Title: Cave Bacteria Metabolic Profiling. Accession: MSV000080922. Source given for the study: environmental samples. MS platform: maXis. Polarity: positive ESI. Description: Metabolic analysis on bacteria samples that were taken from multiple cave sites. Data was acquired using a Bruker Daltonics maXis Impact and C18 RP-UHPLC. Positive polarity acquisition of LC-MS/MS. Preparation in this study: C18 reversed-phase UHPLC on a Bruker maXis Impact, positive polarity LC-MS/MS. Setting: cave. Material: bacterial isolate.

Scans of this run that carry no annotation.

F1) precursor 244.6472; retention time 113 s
#	peak_mz	Relative
1	84.0810	22
2	88.9709	6
3	91.0540	10
4	98.0598	7
5	103.0540	16
6	109.0757	6
7	110.0700	10
8	116.0727	9
9	120.0811	100
10	121.0846	8
11	129.1018	18
12	130.0869	33
13	140.0050	8
14	147.1109	8
15	148.0755	16
16	217.1322	9
17	226.1553	7
18	227.1405	8

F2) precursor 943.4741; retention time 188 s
#	peak_mz	Relative
1	186.1234	12
2	214.1181	10
3	284.1246	56
4	369.2141	17
5	397.2078	56
6	398.2105	12
7	468.2818	9
8	496.2770	27
9	497.2370	9
10	497.2784	11
11	610.3204	27
12	625.3182	18
13	709.3878	16
14	730.3616	100
15	731.3646	36
16	732.3698	10
17	838.4323	12
18	943.4747	58

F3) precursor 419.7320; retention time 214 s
#	peak_mz	Relative
1	120.0822	20
2	127.0882	20
3	133.0622	18
4	155.0836	100
5	156.0858	11
6	183.1520	64
7	213.0898	30
8	217.1366	54
9	218.1389	11
10	230.1174	63
11	231.1212	10
12	240.1743	18
13	245.1308	27
14	252.1375	32
15	337.2276	40
16	338.2287	10
17	365.2214	11
18	399.2071	18

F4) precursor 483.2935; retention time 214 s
#	peak_mz	Relative
1	86.0992	6
2	98.0618	5
3	126.0563	13
4	126.0933	6
5	167.1212	6
6	183.1512	33
7	195.1148	8
8	211.1472	29
9	215.1423	100
10	216.1447	13
11	230.1167	8
12	294.1848	8
13	308.2004	22
14	312.1949	11
15	316.1900	6
16	391.2405	11
17	409.2484	10
18	426.2767	8

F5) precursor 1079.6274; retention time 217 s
#	peak_mz	Relative
1	215.1423	12
2	228.1382	16
3	308.2015	18
4	326.2128	29
5	360.1969	10
6	409.2491	15
7	537.3126	14
8	620.3506	8
9	638.3623	39
10	639.3622	12
11	764.4424	9
12	852.4973	100
13	853.5020	48
14	854.4999	13
15	865.4885	29
16	866.4863	24
17	867.4814	8
18	1079.6271	76

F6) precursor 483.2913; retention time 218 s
#	peak_mz	Relative
1	86.0980	7
2	126.0563	10
3	155.0829	5
4	183.1511	30
5	195.1159	7
6	211.1462	24
7	212.1046	5
8	215.1408	100
9	216.1445	9
10	230.1147	8
11	294.1836	6
12	308.1999	17
13	312.1949	5
14	391.2362	10
15	409.2470	6
16	426.2739	4
17	440.2541	6
18	481.2653	5

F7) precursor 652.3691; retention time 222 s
#	peak_mz	Relative
1	116.0713	25
2	181.0981	12
3	183.1506	89
4	211.1457	100
5	212.1484	10
6	229.1557	32
7	237.1251	19
8	249.1341	15
9	277.1311	38
10	278.1488	13
11	280.1305	25
12	326.2086	99
13	327.2109	19
14	360.1931	12
15	374.1845	15
16	377.1848	13
17	459.2699	13
18	487.2690	12

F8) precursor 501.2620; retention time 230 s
#	peak_mz	Relative
1	120.0816	15
2	133.0618	9
3	136.0766	20
4	155.0828	43
5	183.1502	28
6	213.0887	32
7	217.1348	17
8	229.0988	15
9	230.1151	100
10	231.1180	10
11	233.1301	20
12	240.1724	12
13	245.1297	14
14	252.1353	16
15	261.1250	17
16	301.1917	9
17	337.2249	25
18	365.2194	11

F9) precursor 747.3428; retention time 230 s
#	peak_mz	Relative
1	129.1033	10
2	147.1138	11
3	217.1337	5
4	226.1569	12
5	229.1564	6
6	232.0654	7
7	244.1676	100
8	245.1705	11
9	329.1183	6
10	357.1130	34
11	358.1161	6
12	747.3431	75

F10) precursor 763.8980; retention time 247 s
#	peak_mz	Relative
1	147.0759	22
2	183.1497	10
3	209.1285	7
4	217.1329	11
5	227.1026	12
6	229.1550	15
7	230.1148	7
8	244.1290	100
9	245.1304	18
10	252.1343	7
11	263.1391	17
12	308.1953	8
13	326.2068	15
14	337.2238	14
15	360.1909	38
16	361.1942	9
17	365.2164	14
18	609.3387	7

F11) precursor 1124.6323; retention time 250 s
#	peak_mz	Relative
1	229.1555	8
2	263.1405	8
3	342.1776	11
4	344.1793	15
5	360.1932	9
6	454.2240	10
7	455.2635	13
8	472.2388	21
9	583.3241	49
10	584.3215	16
11	653.3967	12
12	682.3931	9
13	781.4586	46
14	782.4601	20
15	926.4939	100
16	927.4976	37
17	928.5012	20
18	1124.6302	88

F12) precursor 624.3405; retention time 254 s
#	peak_mz	Relative
1	167.0807	5
2	183.1503	5
3	211.1429	4
4	212.1032	16
5	229.1545	50
6	230.1577	8
7	281.1495	10
8	309.1432	9
9	350.1682	4
10	477.9891	4
11	540.0052	14
12	558.0170	5
13	622.0282	100

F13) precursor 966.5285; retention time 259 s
#	peak_mz	Relative
1	263.1385	12
2	360.1917	100
3	361.1942	24
4	362.1969	5
5	409.2067	13
6	459.2578	4
7	480.2797	4
8	508.2745	21
9	509.2814	5
10	607.3420	7

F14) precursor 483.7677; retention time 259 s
#	peak_mz	Relative
1	169.1346	67
2	170.1378	22
3	172.0961	17
4	197.1283	69
5	198.1299	21
6	215.1382	17
7	229.1514	20
8	263.1388	90
9	264.1400	29
10	281.1117	28
11	292.1265	22
12	296.1945	100
13	310.1409	20
14	360.1909	46
15	393.2519	17
16	395.2625	45
17	409.2075	31
18	481.2619	35

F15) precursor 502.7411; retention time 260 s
#	peak_mz	Relative
1	110.0709	23
2	120.0804	100
3	121.0809	22
4	126.0542	27
5	136.0747	25
6	229.1536	34
7	245.1277	32
8	258.1122	23
9	263.1397	28
10	273.1281	25
11	287.1391	36
12	407.1931	53
13	407.6954	23
14	420.1635	26
15	420.2014	27
16	429.2097	38
17	429.7094	42
18	502.7391	64

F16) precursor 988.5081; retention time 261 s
#	peak_mz	Relative
1	183.1496	3
2	189.0847	3
3	215.1392	5
4	217.1304	4
5	229.1570	5
6	230.1178	4
7	245.1161	3
8	314.1703	4
9	326.2047	4
10	360.1910	6
11	365.2143	5
12	439.2926	3
13	629.3302	3
14	770.3373	3
15	786.3337	3
16	984.5211	3
17	986.5093	5
18	988.5099	100

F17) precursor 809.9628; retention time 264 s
#	peak_mz	Relative
1	126.0551	7
2	195.1112	6
3	197.1292	5
4	200.1395	5
5	229.1548	5
6	263.1378	40
7	264.1437	7
8	308.1961	4
9	360.1905	100
10	361.1932	28
11	362.1994	5
12	638.3463	7

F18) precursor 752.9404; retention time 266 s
#	peak_mz	Relative
1	116.0720	12
2	169.1342	7
3	183.1511	6
4	195.1113	12
5	197.1275	9
6	211.1427	12
7	215.1391	6
8	229.1558	12
9	230.1133	10
10	263.1395	50
11	326.2072	7
12	360.1908	100
13	361.1944	35
14	362.2036	8
15	397.2453	6
16	409.2409	7
17	638.3477	5
18	751.4375	10

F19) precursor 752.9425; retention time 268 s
#	peak_mz	Relative
1	98.0590	6
2	116.0718	12
3	129.1006	7
4	183.1508	6
5	197.1279	10
6	215.1377	8
7	229.1536	20
8	244.1281	7
9	263.1380	62
10	264.1471	10
11	308.1951	12
12	314.1675	8
13	326.2061	11
14	360.1905	100
15	361.1935	29
16	440.2522	7
17	650.3874	6
18	707.7651	7

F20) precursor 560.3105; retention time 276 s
#	peak_mz	Relative
1	116.0715	43
2	127.0873	12
3	155.0814	16
4	183.1476	32
5	209.1263	19
6	211.1434	28
7	229.1545	100
8	237.1260	17
9	244.1332	11
10	245.1272	9
11	263.1420	16
12	302.1487	10
13	305.1684	9
14	326.2035	15
15	331.1733	10
16	450.2474	19
17	478.2489	11
18	506.2388	10

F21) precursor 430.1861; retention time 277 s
#	peak_mz	Relative
1	110.0694	40
2	199.1005	23
3	257.1068	25
4	267.1225	23
5	272.1338	34
6	301.1426	29
7	311.1427	24
8	324.1464	20
9	345.6647	82
10	346.1663	24
11	349.6639	31
12	363.6545	22
13	385.1897	29
14	385.6901	23
15	394.1918	100
16	394.6965	40
17	395.1971	27
18	430.1874	32

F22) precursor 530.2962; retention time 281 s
#	peak_mz	Relative
1	116.0690	30
2	183.1468	31
3	197.1294	29
4	217.1331	28
5	229.1543	56
6	239.1158	34
7	251.1404	29
8	255.1163	41
9	273.1363	30
10	321.1421	67
11	348.1890	60
12	384.1075	28
13	416.2164	29
14	418.1942	100
15	434.2223	74
16	462.7150	28
17	512.2759	27
18	516.2751	31

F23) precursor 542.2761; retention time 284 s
#	peak_mz	Relative
1	136.0737	53
2	138.1279	61
3	183.1478	100
4	188.1404	50
5	213.0827	39
6	215.1370	30
7	217.1342	35
8	229.1516	53
9	233.1277	32
10	245.1285	34
11	255.1122	37
12	266.1476	40
13	284.1595	50
14	285.1967	36
15	313.1905	30
16	337.2209	41
17	399.2016	32
18	475.2157	32

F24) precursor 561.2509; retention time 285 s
#	peak_mz	Relative
1	120.0791	37
2	129.1028	51
3	183.1427	28
4	229.1534	49
5	263.1323	33
6	272.1347	29
7	336.1505	32
8	391.6769	29
9	394.1926	51
10	394.6943	39
11	430.1871	41
12	441.2112	47
13	475.7229	30
14	476.2173	29
15	498.7183	28
16	525.2531	100
17	525.7531	40
18	561.2462	95

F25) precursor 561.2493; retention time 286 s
#	peak_mz	Relative
1	116.0694	26
2	120.0776	24
3	129.0994	41
4	130.0467	22
5	229.1536	40
6	358.6593	26
7	394.1896	60
8	441.2137	26
9	441.7188	26
10	454.1966	30
11	475.7223	48
12	476.2183	29
13	498.7342	48
14	525.2553	100
15	525.7582	41
16	526.2589	26
17	547.7421	24
18	561.2497	84

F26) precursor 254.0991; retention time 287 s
#	peak_mz	Relative
1	87.0448	7
2	154.0646	22
3	172.0967	7
4	181.0757	100
5	181.1096	5
6	182.0624	9
7	182.0797	17
8	209.0704	46
9	209.1164	7
10	210.0785	11
11	227.0353	5
12	227.0801	72
13	228.0851	15

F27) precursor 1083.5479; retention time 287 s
#	peak_mz	Relative
1	126.0587	9
2	211.1477	10
3	213.0882	10
4	229.1545	12
5	264.1356	10
6	337.2213	25
7	365.2115	17
8	497.2769	9
9	577.2960	18
10	581.3323	10
11	586.2255	9
12	609.3349	14
13	667.3610	12
14	676.3531	13
15	839.4190	13
16	970.4322	10
17	1056.5663	11
18	1083.5452	100

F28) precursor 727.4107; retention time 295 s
#	peak_mz	Relative
1	120.0801	11
2	123.1261	10
3	157.1383	11
4	183.1505	20
5	184.0675	11
6	194.0611	10
7	211.1433	13
8	223.1387	10
9	229.1562	100
10	230.1593	11
11	261.1338	67
12	262.1357	12
13	289.1314	69
14	290.1368	17
15	314.1725	15
16	360.1860	11
17	386.1801	25
18	439.2901	11

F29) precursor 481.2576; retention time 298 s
#	peak_mz	Relative
1	88.0396	9
2	110.0717	10
3	112.0814	7
4	141.0992	10
5	157.0885	8
6	172.0941	16
7	175.0886	8
8	238.9722	7
9	262.0689	8
10	268.0852	7
11	280.1413	8
12	292.1328	11
13	339.2025	7
14	354.2140	11
15	385.8912	7
16	398.0872	7
17	411.1965	9
18	481.2598	100

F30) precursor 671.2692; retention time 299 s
#	peak_mz	Relative
1	102.0590	5
2	110.0715	8
3	111.0756	5
4	116.0700	9
5	127.0858	7
6	138.1281	6
7	143.0824	5
8	160.0320	5
9	183.1500	7
10	229.1533	12
11	270.9210	5
12	408.2062	5
13	456.1609	5
14	506.7990	5
15	599.2502	7
16	601.2335	6
17	611.2473	6
18	671.2688	100

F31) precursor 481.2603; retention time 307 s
#	peak_mz	Relative
1	86.0975	9
2	110.0693	9
3	129.1019	15
4	133.0981	7
5	136.0844	9
6	155.9842	7
7	170.0515	7
8	172.0979	9
9	205.1010	8
10	239.0896	9
11	240.0950	7
12	252.1439	7
13	266.1326	7
14	349.6941	7
15	351.9690	7
16	359.2560	7
17	410.9682	7
18	481.2577	100

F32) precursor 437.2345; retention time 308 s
#	peak_mz	Relative
1	77.0280	11
2	84.0788	19
3	85.9722	12
4	110.0716	16
5	125.0703	11
6	142.0878	11
7	167.0639	13
8	183.1520	17
9	193.1216	13
10	195.0527	18
11	197.1632	12
12	210.2215	16
13	211.1461	15
14	213.0653	15
15	246.0421	12
16	261.0465	12
17	280.1422	69
18	437.2343	100

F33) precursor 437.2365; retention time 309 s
#	peak_mz	Relative
1	110.0728	13
2	120.0826	14
3	129.1028	9
4	172.0996	15
5	185.0694	17
6	195.0490	11
7	210.1236	9
8	213.0646	12
9	229.1535	11
10	243.0796	10
11	245.1107	13
12	280.1438	20
13	281.1437	10
14	291.1279	10
15	359.0300	9
16	369.2142	9
17	409.0523	9
18	437.2336	100

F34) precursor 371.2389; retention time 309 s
#	peak_mz	Relative
1	140.9929	9
2	165.0905	9
3	169.1015	8
4	180.9389	8
5	185.0567	10
6	188.0430	12
7	233.1906	13
8	234.1934	8
9	236.1137	8
10	237.1687	8
11	264.1711	8
12	271.1223	10
13	273.1359	9
14	276.9315	8
15	305.0273	9
16	329.1947	17
17	369.1454	11
18	371.2394	100

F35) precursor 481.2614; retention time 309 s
#	peak_mz	Relative
1	87.0445	7
2	97.1022	7
3	120.0829	10
4	129.1025	7
5	136.0775	11
6	143.0110	8
7	159.0077	7
8	172.0965	7
9	186.1133	7
10	285.0415	8
11	290.0944	7
12	302.9536	8
13	314.8666	7
14	329.0781	7
15	362.1214	8
16	441.3184	7
17	449.9438	7
18	481.2610	100

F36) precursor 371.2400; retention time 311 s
#	peak_mz	Relative
1	102.0589	9
2	118.0642	9
3	154.9482	11
4	167.0695	10
5	171.1498	9
6	178.0627	10
7	181.0727	12
8	199.0840	15
9	207.9853	9
10	226.0939	10
11	258.1130	10
12	273.1349	24
13	307.0360	11
14	324.0434	9
15	329.1653	11
16	329.1942	27
17	369.2983	18
18	371.2403	100

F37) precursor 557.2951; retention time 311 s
#	peak_mz	Relative
1	152.9873	12
2	169.1351	12
3	170.1181	17
4	229.1527	21
5	263.1400	59
6	264.1388	21
7	273.1339	15
8	280.1487	12
9	283.1375	16
10	295.1659	24
11	326.2033	14
12	342.1779	13
13	360.1900	100
14	361.1903	17
15	374.1502	14
16	455.2596	15
17	466.1735	14
18	476.2358	14

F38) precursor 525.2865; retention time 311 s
#	peak_mz	Relative
1	110.0711	9
2	120.0786	13
3	146.0628	10
4	148.0704	7
5	155.1220	9
6	186.1070	13
7	259.1656	11
8	264.1130	11
9	266.1359	9
10	267.0264	9
11	274.1796	8
12	288.0025	8
13	290.0606	8
14	322.0213	8
15	367.2231	9
16	406.0667	9
17	479.0901	12
18	525.2833	100

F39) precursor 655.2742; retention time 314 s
#	peak_mz	Relative
1	110.0720	1
2	116.0706	1
3	200.1402	1
4	256.9616	2
5	263.1418	2
6	279.1127	2
7	349.0049	1
8	379.9209	1
9	418.2339	1
10	426.2027	1
11	493.4679	1
12	504.5689	2
13	518.0214	1
14	520.1318	1
15	572.2310	1
16	596.2601	2
17	597.2664	2
18	655.2747	100

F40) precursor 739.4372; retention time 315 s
#	peak_mz	Relative
1	120.0813	13
2	187.1442	92
3	215.1385	100
4	216.1416	24
5	217.1513	15
6	219.1508	21
7	247.1432	27
8	261.1611	38
9	265.1551	28
10	285.1558	16
11	328.2239	71
12	329.2231	17
13	361.2297	15
14	447.2892	17
15	475.2926	16
16	526.3079	14
17	574.3543	15
18	739.4366	35

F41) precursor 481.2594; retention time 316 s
#	peak_mz	Relative
1	97.0337	9
2	98.9897	6
3	129.0999	13
4	172.0945	15
5	209.1624	7
6	268.1154	11
7	314.9938	7
8	315.1526	6
9	318.0989	6
10	328.1500	7
11	331.1144	6
12	349.3784	7
13	369.0578	6
14	372.0501	8
15	377.0667	8
16	410.2193	7
17	460.2783	6
18	481.2610	100

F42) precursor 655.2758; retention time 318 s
#	peak_mz	Relative
1	120.0803	1
2	129.1047	1
3	244.1253	1
4	263.1391	1
5	360.1846	1
6	397.8136	1
7	524.2292	1
8	582.2476	1
9	596.2645	4
10	596.3888	1
11	597.2682	1
12	638.2930	1
13	644.9561	1
14	655.2750	100

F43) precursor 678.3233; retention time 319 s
#	peak_mz	Relative
1	116.0696	12
2	183.1497	81
3	184.1516	11
4	196.2057	6
5	211.1449	56
6	212.1459	6
7	229.1559	9
8	240.0392	15
9	258.0510	29
10	325.1289	100
11	326.1289	37
12	326.2066	42
13	327.2057	10
14	353.1233	73
15	354.1257	30
16	450.1764	13
17	451.1706	7
18	563.2538	6

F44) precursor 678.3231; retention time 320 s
#	peak_mz	Relative
1	116.0727	17
2	120.0794	9
3	183.1489	79
4	184.1533	14
5	211.1434	54
6	212.1495	10
7	229.1548	16
8	240.0422	12
9	258.0508	30
10	269.0748	14
11	325.1295	100
12	326.1352	20
13	326.2094	18
14	327.1343	12
15	327.2041	10
16	353.1217	51
17	354.1232	13
18	450.1732	20

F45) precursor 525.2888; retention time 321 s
#	peak_mz	Relative
1	84.0807	18
2	121.0397	10
3	121.0878	10
4	129.1031	14
5	130.0701	14
6	140.9954	10
7	151.1148	12
8	172.0958	11
9	179.0031	10
10	197.1229	10
11	200.0698	9
12	224.9388	9
13	237.1414	9
14	287.6857	10
15	403.1283	9
16	411.2118	12
17	440.0776	10
18	525.2863	100

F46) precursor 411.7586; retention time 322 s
#	peak_mz	Relative
1	107.9183	14
2	110.0716	20
3	120.0810	100
4	121.0828	21
5	149.0037	14
6	151.0856	14
7	187.1451	42
8	206.1064	14
9	215.1366	51
10	227.1005	22
11	242.1511	15
12	272.0938	14
13	301.1645	16
14	331.2165	19
15	341.2339	14
16	363.2083	18
17	370.1817	16
18	381.1579	16

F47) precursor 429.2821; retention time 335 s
#	peak_mz	Relative
1	129.1006	6
2	130.0836	8
3	156.0636	6
4	160.0721	5
5	244.1095	5
6	258.1192	8
7	303.1277	6
8	323.6819	7
9	324.1789	9
10	328.1559	5
11	342.2256	5
12	344.7676	6
13	371.2060	6
14	380.2063	6
15	387.2339	11
16	387.2783	6
17	399.7066	12
18	429.2796	100

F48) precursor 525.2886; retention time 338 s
#	peak_mz	Relative
1	110.0710	10
2	120.0786	13
3	147.0736	8
4	208.0685	8
5	215.1177	8
6	249.0854	11
7	259.1520	9
8	277.1171	9
9	279.1623	8
10	290.0776	9
11	333.2214	9
12	355.2173	8
13	358.1569	9
14	376.1755	8
15	393.2476	8
16	405.1981	8
17	491.2269	9
18	525.2868	100

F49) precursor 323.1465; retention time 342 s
#	peak_mz	Relative
1	95.0855	11
2	106.9478	11
3	115.9871	10
4	179.0244	11
5	190.0951	11
6	193.0665	17
7	201.0390	10
8	207.9568	13
9	215.0362	11
10	245.9997	24
11	247.0505	10
12	251.1264	27
13	260.0140	22
14	271.0942	10
15	278.0189	18
16	290.0215	17
17	298.8919	10
18	323.1467	100

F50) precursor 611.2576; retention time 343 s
#	peak_mz	Relative
1	98.9850	4
2	155.0104	19
3	173.0224	4
4	211.0376	6
5	229.0477	5
6	234.9781	6
7	285.2428	100
8	286.2444	22
9	287.2473	5

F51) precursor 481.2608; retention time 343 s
#	peak_mz	Relative
1	82.0732	9
2	121.0135	10
3	129.1078	8
4	139.1322	9
5	172.0983	8
6	185.0695	8
7	190.1170	8
8	193.0306	8
9	200.0811	10
10	217.1020	8
11	253.1039	8
12	254.0977	8
13	281.1254	8
14	287.1577	9
15	374.2351	8
16	411.2730	10
17	439.0732	8
18	481.2602	100

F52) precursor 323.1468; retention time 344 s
#	peak_mz	Relative
1	98.0608	13
2	113.0644	13
3	131.0698	19
4	150.0807	13
5	154.9477	17
6	160.0650	13
7	179.1070	14
8	194.0789	14
9	216.8987	21
10	235.0750	13
11	251.1243	21
12	252.1337	23
13	252.9170	32
14	260.0131	18
15	260.9924	19
16	278.0176	30
17	290.0198	19
18	323.1453	100

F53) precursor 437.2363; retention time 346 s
#	peak_mz	Relative
1	84.9762	9
2	141.0213	9
3	163.1197	9
4	173.0969	9
5	183.1060	11
6	185.0288	9
7	189.0304	9
8	190.1279	13
9	264.0227	12
10	276.1535	9
11	317.0009	9
12	322.1498	10
13	358.7139	10
14	371.1918	9
15	373.1321	10
16	392.2391	10
17	435.3048	11
18	437.2349	100

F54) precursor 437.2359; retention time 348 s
#	peak_mz	Relative
1	130.0625	12
2	130.0949	15
3	132.9812	8
4	163.0936	9
5	172.1003	8
6	192.9973	9
7	215.1089	9
8	251.1097	11
9	252.1471	9
10	254.1133	8
11	257.1080	13
12	263.0545	9
13	311.1669	10
14	322.1578	19
15	323.1530	9
16	331.0188	8
17	380.2111	8
18	437.2347	100

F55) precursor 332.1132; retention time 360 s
#	peak_mz	Relative
1	70.0462	23
2	96.0903	18
3	97.1056	20
4	118.9168	29
5	129.1220	19
6	136.9326	100
7	144.0543	17
8	154.9444	21
9	172.9538	21
10	192.9550	27
11	198.8898	27
12	216.8994	29
13	234.9105	52
14	252.9175	50
15	270.9322	20
16	272.9251	35
17	290.9364	34
18	308.9469	36

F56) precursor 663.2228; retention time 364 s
#	peak_mz	Relative
1	148.9843	13
2	194.0677	11
3	290.9337	25
4	308.9459	29
5	320.0806	12
6	326.9426	16
7	346.9621	16
8	364.9702	66
9	382.9829	23
10	389.2375	11
11	391.0768	12
12	417.1615	13
13	435.6853	12
14	437.1938	25
15	509.2143	11
16	571.1699	100
17	572.1780	22
18	589.1765	14

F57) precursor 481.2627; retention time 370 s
#	peak_mz	Relative
1	129.1027	7
2	132.9584	7
3	151.1075	8
4	172.0965	11
5	173.1033	10
6	223.1458	7
7	265.0930	7
8	281.1765	7
9	301.1403	7
10	311.0410	7
11	322.1785	8
12	323.1212	9
13	331.2072	7
14	339.1075	7
15	353.3282	7
16	422.2313	7
17	439.0662	7
18	481.2603	100

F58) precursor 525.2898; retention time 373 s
#	peak_mz	Relative
1	102.9869	6
2	110.9793	8
3	116.0727	7
4	172.0963	11
5	183.1464	7
6	211.0266	6
7	219.1217	7
8	242.2035	7
9	301.1402	7
10	305.0299	9
11	315.1906	6
12	337.0985	8
13	338.2478	7
14	383.2796	7
15	399.7072	7
16	457.9954	6
17	477.8034	6
18	525.2889	100

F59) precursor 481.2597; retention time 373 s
#	peak_mz	Relative
1	112.0751	5
2	119.9487	5
3	134.0861	5
4	137.0253	5
5	172.0958	13
6	180.0765	5
7	188.0206	5
8	189.1288	5
9	197.1089	5
10	206.1234	5
11	217.1195	5
12	254.1032	5
13	255.1040	7
14	275.9105	5
15	306.6846	5
16	349.2745	5
17	380.1920	5
18	481.2605	100

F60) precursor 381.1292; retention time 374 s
#	peak_mz	Relative
1	123.0820	12
2	145.1346	15
3	159.0704	13
4	170.1216	13
5	219.1770	26
6	233.9563	12
7	247.1066	12
8	279.1663	17
9	291.9901	12
10	297.1759	16
11	309.9130	13
12	313.1654	16
13	313.1988	21
14	315.1819	18
15	317.0609	12
16	319.0465	28
17	350.1851	12
18	381.1284	100

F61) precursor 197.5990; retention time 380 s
#	peak_mz	Relative
1	93.0688	11
2	100.0774	14
3	128.0624	22
4	129.0646	12
5	133.1002	14
6	138.0685	20
7	147.0768	26
8	147.0952	11
9	148.0650	22
10	154.0741	25
11	156.0805	57
12	157.0694	24
13	159.0754	11
14	163.0866	15
15	164.9859	16
16	165.0847	100
17	181.9838	12
18	189.0601	16

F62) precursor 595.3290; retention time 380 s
#	peak_mz	Relative
1	297.1016	4
2	315.1904	4
3	317.1422	32
4	318.1437	13
5	319.1500	4
6	323.1610	8
7	335.1523	100
8	335.2001	4
9	336.1554	24
10	353.1627	58
11	354.1628	8
12	355.1747	5
13	365.1166	4
14	483.2023	5
15	539.2673	9
16	595.3263	31

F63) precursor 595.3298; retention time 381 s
#	peak_mz	Relative
1	89.0421	12
2	180.1057	11
3	226.1447	11
4	254.1745	11
5	284.2400	12
6	297.2204	11
7	317.1405	49
8	318.1738	14
9	322.1283	11
10	323.1616	15
11	335.1524	100
12	336.1579	17
13	348.9140	11
14	353.1635	85
15	354.1641	21
16	371.1763	12
17	483.2105	14
18	595.3366	23

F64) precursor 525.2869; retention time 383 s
#	peak_mz	Relative
1	101.0594	6
2	194.0925	6
3	242.2084	9
4	291.2129	7
5	293.8955	6
6	300.1372	6
7	317.1390	6
8	317.2097	6
9	329.0184	6
10	351.1269	6
11	353.1711	11
12	382.2567	6
13	395.7943	6
14	411.1740	5
15	411.8999	6
16	503.2210	7
17	523.2643	9
18	525.2861	100

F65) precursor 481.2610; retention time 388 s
#	peak_mz	Relative
1	84.0789	10
2	136.0777	9
3	149.0280	11
4	172.0993	16
5	189.0934	8
6	196.0777	8
7	197.0057	8
8	240.0799	8
9	254.1018	12
10	265.1901	8
11	274.1075	9
12	276.9848	8
13	305.0890	8
14	315.1986	9
15	322.0875	9
16	351.0824	8
17	408.2130	8
18	481.2596	100

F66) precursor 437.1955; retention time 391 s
#	peak_mz	Relative
1	116.0705	40
2	138.0557	51
3	173.0822	43
4	195.1407	46
5	200.0444	47
6	204.0623	41
7	225.1117	42
8	229.0807	45
9	231.1281	42
10	236.9791	49
11	257.0157	48
12	258.1003	48
13	260.0648	41
14	282.1461	41
15	351.3355	43
16	352.8424	48
17	392.1604	46
18	437.1935	100

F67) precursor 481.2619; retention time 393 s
#	peak_mz	Relative
1	99.0473	7
2	121.1032	5
3	152.9802	5
4	166.9169	5
5	172.1021	11
6	175.9842	6
7	212.0908	11
8	222.9489	5
9	240.0845	5
10	246.1423	9
11	247.1225	5
12	261.1369	6
13	274.1372	5
14	279.1992	5
15	299.1431	5
16	445.2681	5
17	478.3558	8
18	481.2619	100

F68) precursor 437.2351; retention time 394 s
#	peak_mz	Relative
1	89.0591	11
2	94.0437	10
3	139.0784	10
4	158.0774	11
5	160.9539	10
6	164.9299	12
7	196.0917	10
8	212.0878	16
9	254.1051	9
10	301.0024	9
11	329.1449	11
12	336.0143	11
13	337.2908	11
14	358.2024	10
15	379.2062	10
16	420.4280	9
17	435.2936	10
18	437.2356	100

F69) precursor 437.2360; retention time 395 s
#	peak_mz	Relative
1	87.0427	11
2	111.0820	10
3	112.1088	10
4	116.0749	8
5	158.0803	9
6	159.0079	9
7	171.1057	9
8	172.0963	17
9	183.1545	9
10	206.0322	8
11	208.1002	9
12	237.0435	8
13	252.8139	8
14	255.1486	9
15	319.0535	9
16	331.1761	8
17	418.1770	10
18	437.2335	100

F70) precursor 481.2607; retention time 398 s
#	peak_mz	Relative
1	110.0724	6
2	136.0754	6
3	172.0930	11
4	228.9667	6
5	245.0488	6
6	261.9888	6
7	269.9896	6
8	283.1824	6
9	289.1679	7
10	303.1825	6
11	307.0296	6
12	317.0922	7
13	351.1571	6
14	364.1409	8
15	389.9279	6
16	421.2816	6
17	442.7256	7
18	481.2620	100

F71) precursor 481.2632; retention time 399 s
#	peak_mz	Relative
1	151.0050	7
2	172.0962	10
3	183.9572	7
4	187.1142	7
5	219.0895	7
6	250.1786	6
7	254.1002	12
8	255.0979	7
9	261.0502	7
10	261.1819	7
11	264.1716	7
12	268.1230	7
13	313.1936	7
14	329.0873	6
15	341.0359	7
16	407.8197	7
17	479.2536	8
18	481.2611	100

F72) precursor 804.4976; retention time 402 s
#	peak_mz	Relative
1	120.0814	24
2	165.1035	37
3	187.1430	24
4	199.1880	23
5	215.1409	49
6	281.1826	22
7	299.2598	23
8	328.2236	53
9	329.2293	38
10	330.2167	28
11	394.2715	35
12	443.2618	36
13	461.2727	21
14	568.6561	24
15	760.4563	30
16	786.4889	23
17	788.4938	22
18	804.5047	100

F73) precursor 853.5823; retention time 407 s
#	peak_mz	Relative
1	110.0745	9
2	165.1035	7
3	172.0956	7
4	191.1133	6
5	287.1567	7
6	346.2017	7
7	351.2575	6
8	368.3901	7
9	473.1095	7
10	535.3745	8
11	547.1193	7
12	583.7673	8
13	595.3315	7
14	613.4416	7
15	625.3443	7
16	769.0611	7
17	798.1282	7
18	853.5851	100

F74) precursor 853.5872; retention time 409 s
#	peak_mz	Relative
1	129.0046	15
2	158.9678	10
3	174.9941	11
4	223.1448	9
5	227.0906	12
6	229.1862	13
7	327.1787	11
8	384.1481	10
9	385.1968	10
10	411.0816	9
11	611.9213	9
12	626.8265	9
13	633.2079	10
14	667.1648	10
15	768.0306	9
16	806.2975	9
17	851.0410	11
18	853.5862	100
